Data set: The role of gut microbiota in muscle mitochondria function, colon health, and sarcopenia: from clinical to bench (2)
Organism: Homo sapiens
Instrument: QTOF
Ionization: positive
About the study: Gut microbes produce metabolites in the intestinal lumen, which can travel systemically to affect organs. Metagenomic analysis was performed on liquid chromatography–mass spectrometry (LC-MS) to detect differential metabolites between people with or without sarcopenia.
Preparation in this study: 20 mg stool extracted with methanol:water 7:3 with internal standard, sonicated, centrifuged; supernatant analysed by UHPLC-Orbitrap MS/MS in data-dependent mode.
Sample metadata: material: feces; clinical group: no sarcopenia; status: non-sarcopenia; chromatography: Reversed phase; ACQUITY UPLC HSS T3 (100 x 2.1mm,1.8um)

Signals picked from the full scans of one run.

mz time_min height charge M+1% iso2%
104.993 3.97 3.9e2 - - -
153.091 3.97 2.6e2 - - -
259.202 3.98 1.2e3 - - -
281.175 3.98 5.9e2 - - -
355.180 3.98 3.2e2 - - -
740.461 3.99 8.4e2 - - -
97.065 3.99 3.5e2 - - -
377.166 3.99 2.9e2 - - -
126.092 4.00 5.2e2 - - -
337.162 4.00 5.0e2 - - -
307.165 4.00 4.3e2 - - -
199.133 4.00 4.2e2 - - -
363.130 4.00 4.1e2 - - -
196.033 4.00 3.8e2 - - -
260.089 4.00 1.0e3 - - -
202.050 4.00 7.6e2 - - -
113.060 4.00 6.6e2 - - -
137.096 4.00 2.7e2 - - -
151.075 4.01 3.4e2 - - -
158.118 4.02 8.0e2 - - -
355.184 4.02 5.4e2 - - -
273.168 4.03 7.4e2 - - -
383.202 4.04 3.7e2 - - -
308.150 4.05 5.3e2 - - -
100.077 4.05 4.1e2 - - -
328.115 4.05 7.4e2 - - -
306.133 4.05 6.5e2 - - -
297.168 4.05 6.5e2 - - -
226.108 4.05 4.8e2 - - -
355.176 4.05 3.1e2 - - -
784.487 4.06 5.0e2 - - -
244.028 4.07 9.8e2 - - -
222.076 4.07 8.2e2 - - -
176.070 4.07 4.8e2 - - -
285.055 4.07 4.4e2 - - -
367.185 4.07 3.7e2 - - -
449.100 4.07 3.6e2 - - -
357.183 4.07 3.3e2 - - -
198.022 4.09 3.2e2 - - -
359.158 4.10 1.3e3 - - -
317.102 4.10 4.0e2 - - -
369.201 4.10 3.5e2 - - -
343.166 4.11 8.9e2 - - -
109.101 4.11 6.8e2 - - -
182.050 4.11 3.7e2 - - -
141.023 4.12 5.5e2 - - -
285.132 4.12 4.7e2 - - -
328.190 4.12 4.6e2 - - -
265.142 4.12 4.5e2 - - -
321.169 4.12 4.3e2 - - -
337.172 4.13 9.0e2 - - -
293.137 4.13 6.7e2 - - -
295.152 4.14 8.1e2 - - -
165.049 4.15 6.5e2 - - -
339.179 4.15 4.7e2 - - -
405.198 4.15 6.2e2 - - -
197.153 4.15 3.8e2 - - -
258.133 4.16 6.9e2 - - -
104.993 4.16 3.3e2 - - -
353.205 4.16 3.2e2 - - -
214.134 4.17 7.4e2 - - -
410.159 4.17 4.5e2 - - -
323.186 4.17 4.1e2 - - -
262.981 4.17 2.8e2 - - -
237.148 4.18 7.4e2 - - -
255.159 4.18 6.5e2 - - -
609.326 4.18 5.7e2 - - -
214.988 4.18 2.6e2 - - -
279.158 4.19 5.9e2 - - -
309.131 4.19 4.3e2 - - -
140.107 4.20 5.4e2 - - -
445.288 4.20 4.8e2 - - -
102.969 4.20 3.5e2 - - -
123.081 4.20 4.7e2 - - -
205.122 4.20 3.2e2 - - -
299.147 4.21 2.9e2 - - -
91.055 4.21 2.8e2 - - -
72.081 4.21 2.8e2 - - -
321.131 4.22 3.9e2 - - -
271.154 4.22 3.1e2 - - -
97.065 4.22 2.6e2 - - -
253.142 4.23 1.1e3 - - -
381.199 4.23 5.1e2 - - -
107.086 4.23 3.6e2 - - -
81.034 4.24 3.7e2 - - -
155.107 4.24 3.5e2 - - -
157.974 4.24 3.2e2 - - -
267.158 4.24 2.8e2 - - -
337.163 4.25 5.4e2 - - -
293.185 4.25 4.3e2 - - -
109.064 4.25 3.7e2 - - -
213.149 4.26 5.4e2 - - -
299.011 4.26 5.1e2 - - -
183.102 4.26 4.2e2 - - -
369.189 4.26 4.0e2 - - -
269.137 4.26 3.4e2 - - -
404.300 4.26 2.6e2 - - -
292.175 4.26 2.4e2 - - -
141.023 4.27 9.3e2 - - -
339.121 4.27 7.3e2 - - -
